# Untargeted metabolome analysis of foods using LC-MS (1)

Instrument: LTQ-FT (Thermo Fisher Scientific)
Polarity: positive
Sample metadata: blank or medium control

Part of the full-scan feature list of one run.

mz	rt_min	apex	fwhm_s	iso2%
227.983	38.09	6.9e3	12	-
199.988	38.12	9.7e3	10	-
199.987	38.12	7.1e3	8	-
324.207	38.16	9.6e3	73	-
324.207	39.07	7.5e3	11	-
324.207	39.25	8.6e3	11	-
324.207	39.69	9.6e3	41	-
324.207	40.87	9.1e3	69	-
199.988	41.58	1.1e4	8	-
227.982	41.58	6.8e3	8	-
199.988	41.71	1.4e4	9	-
227.983	41.71	9.1e3	10	-
199.987	41.74	7.4e3	9	-
564.358	42.00	6.1e3	18	-
324.207	42.34	9.7e3	66	-
608.385	42.84	7.2e3	16	-
324.207	43.21	9.5e3	31	-
324.207	43.56	8.7e3	28	-
652.410	43.59	6.1e3	14	-
324.207	44.23	8.9e3	24	-
324.207	44.62	9.3e3	19	-
324.207	45.51	9.9e3	50	-
324.207	45.98	8.5e3	13	-
324.207	46.60	9.8e3	48	-
199.988	46.86	2.0e4	8	-
227.983	46.86	1.6e4	11	-
199.987	46.86	1.5e4	11	-
227.982	46.86	1.2e4	15	-
517.715	46.86	1.1e4	2289	-
516.972	46.86	8.8e3	1314	-
242.035	46.86	7.8e3	6	-
324.207	47.34	9.8e3	123	-
391.284	48.27	1.4e4	1579	-
199.987	48.35	7.3e3	13	-
227.983	48.35	7.0e3	9	-
324.207	48.97	9.0e3	11	-
324.207	49.70	1.0e4	54	-
324.207	50.22	1.0e4	21	-
324.207	50.64	1.1e4	40	-
324.207	51.07	8.8e3	10	-
324.207	51.28	9.8e3	17	-
199.988	51.63	6.3e3	15	-
324.207	52.10	9.9e3	43	-
324.207	52.56	9.4e3	34	-
324.207	53.02	8.9e3	21	-
324.207	53.13	8.8e3	11	-
324.207	54.10	8.9e3	58	-
324.207	54.31	9.5e3	21	-
324.207	54.59	9.4e3	28	-
324.207	55.05	1.0e4	8	-
324.207	55.22	9.2e3	26	-
324.207	56.11	9.7e3	49	-
324.207	56.44	8.5e3	14	-
324.207	56.75	9.7e3	38	-
324.207	57.31	9.3e3	12	-
324.207	57.51	8.9e3	10	-
324.207	57.82	9.2e3	22	-
324.207	58.15	8.9e3	20	-
535.837	58.26	1.0e4	8	-
199.988	58.26	9.2e3	12	-
324.207	58.59	1.1e4	30	-
324.207	58.96	8.5e3	10	-
324.207	59.12	8.3e3	9	-
324.207	59.45	9.0e3	20	-
324.207	59.79	9.4e3	32	-
324.207	60.22	8.6e3	10	-
324.207	60.43	9.0e3	20	-
324.207	60.72	1.0e4	16	-
324.207	61.75	9.2e3	25	-
324.207	62.04	8.5e3	13	-
324.207	62.44	9.0e3	12	-
244.191	62.66	1.2e4	15	-
244.189	62.73	6.5e3	14	-
324.207	62.76	9.6e3	15	-
378.248	63.32	6.8e3	96	-
324.207	63.38	8.5e3	50	-
378.248	63.79	6.2e3	34	-
324.207	64.00	8.5e3	34	-
378.248	64.07	6.8e3	13	-
378.248	64.58	6.9e3	60	-
324.207	65.09	9.4e3	29	-
378.248	65.19	7.2e3	11	-
324.207	65.40	8.4e3	21	-
391.284	65.47	1.0e4	98	-
324.207	65.63	8.8e3	35	-
378.248	65.67	6.0e3	23	-
322.186	65.73	6.8e3	54	-
378.248	65.96	5.9e3	13	-
324.207	66.08	9.3e3	19	-
378.248	66.24	6.4e3	23	-
378.248	66.68	6.3e3	40	-
324.207	66.92	9.9e3	56	-
357.245	67.01	5.8e3	31	-
378.248	67.26	6.1e3	28	-
408.277	67.36	6.3e3	19	-
324.207	67.92	8.9e3	17	-
324.207	68.08	8.6e3	13	-
378.248	68.11	6.3e3	45	-
408.277	68.17	6.9e3	52	-
343.266	68.64	6.2e3	18	-
324.207	68.80	8.6e3	57	-
324.207	69.25	7.8e3	8	-
324.207	69.37	9.4e3	17	-
378.248	69.53	6.7e3	88	-
426.288	69.63	5.8e3	10	-
324.207	69.70	9.0e3	10	-
324.207	69.82	8.4e3	8	-
408.277	69.85	8.1e3	143	-
324.207	69.92	7.0e3	8	-
391.284	70.02	1.2e4	294	-
341.250	70.05	5.9e3	39	-
324.207	70.09	8.8e3	20	-
364.269	70.28	7.0e3	35	-
535.838	70.48	9.9e3	8	-
324.207	70.48	8.8e3	21	-
228.196	70.48	7.3e3	20	-
364.269	70.54	6.2e3	15	-
390.267	70.54	5.9e3	45	-
364.269	70.74	6.7e3	35	-
390.267	70.80	6.0e3	21	-
324.207	70.88	7.8e3	19	-
408.277	70.91	7.9e3	52	-
535.838	71.12	6.2e3	12	-
364.269	71.26	7.9e3	27	-
324.207	71.29	9.0e3	24	-
346.258	71.57	6.9e3	52	-
324.207	71.60	8.5e3	27	-
535.837	71.67	6.4e3	11	-
343.266	71.74	6.0e3	35	-
364.269	71.77	8.6e3	14	-
249.206	71.77	6.0e3	45	-
266.232	71.87	6.7e3	23	-
364.269	71.91	7.2e3	26	-
324.207	72.05	9.3e3	21	-
249.206	72.08	1.6e4	34	-
266.233	72.15	1.1e4	32	-
409.162	72.18	7.7e3	10	-
404.206	72.22	1.2e5	20	-
790.378	72.22	7.8e4	16	15
387.180	72.22	6.1e4	20	4
432.238	72.22	1.0e4	22	-
811.309	72.22	7.1e3	16	-
418.222	72.25	3.2e4	26	-
795.333	72.25	6.0e3	16	-
535.838	72.35	1.2e4	8	-
341.250	72.35	6.3e3	28	-
364.269	72.48	8.9e3	14	-
346.258	72.48	7.0e3	12	-
341.250	72.52	6.3e3	12	-
343.266	72.55	7.2e3	19	-
364.269	72.66	9.1e3	30	-
408.277	72.66	8.1e3	38	-
346.259	72.66	7.3e3	20	-
253.079	72.92	1.3e4	7	-
450.502	72.94	1.2e4	15	-
413.232	72.94	7.3e3	5	-
253.079	72.98	2.3e4	6	-
516.725	72.98	7.7e3	11	-
613.850	73.01	1.5e4	12	-
552.464	73.01	1.4e4	15	-
789.230	73.01	9.2e3	19	-
394.624	73.01	7.9e3	15	-
690.561	73.08	2.5e4	26	-
613.834	73.11	2.7e4	20	-
424.969	73.11	1.9e4	19	-
394.614	73.11	1.8e4	9	-
502.233	73.11	1.5e4	17	-
253.085	73.14	5.6e6	26	1
751.767	73.14	2.9e4	22	-
552.451	73.14	1.6e4	13	-
658.664	73.14	1.6e4	16	-
394.610	73.14	1.6e4	28	-
565.603	73.14	1.5e4	18	-
460.380	73.14	1.4e4	9	-
595.059	73.14	1.3e4	24	-
391.284	73.14	9.7e3	20	-
253.082	73.17	2.2e5	26	28
1120.608	73.17	7.1e4	24	-
1124.107	73.17	6.0e4	24	-
748.640	73.17	6.0e4	24	-
1127.629	73.17	5.1e4	22	-
1125.866	73.17	4.0e4	26	-
560.757	73.17	2.9e4	18	-
562.509	73.17	2.5e4	22	-
480.490	73.17	2.4e4	26	-
611.603	73.17	2.3e4	24	-
745.539	73.17	2.2e4	24	-
840.141	73.17	2.2e4	28	-
519.959	73.17	2.1e4	26	-
552.445	73.17	2.0e4	18	-
613.825	73.17	2.0e4	15	-
1118.865	73.17	2.0e4	26	-
749.420	73.17	1.8e4	24	-
394.605	73.17	1.8e4	11	-
505.177	73.17	1.7e4	15	-
517.592	73.17	1.6e4	24	-
424.960	73.17	1.6e4	20	-
558.581	73.17	1.5e4	22	-
505.142	73.17	1.4e4	16	-
752.554	73.17	1.4e4	18	-
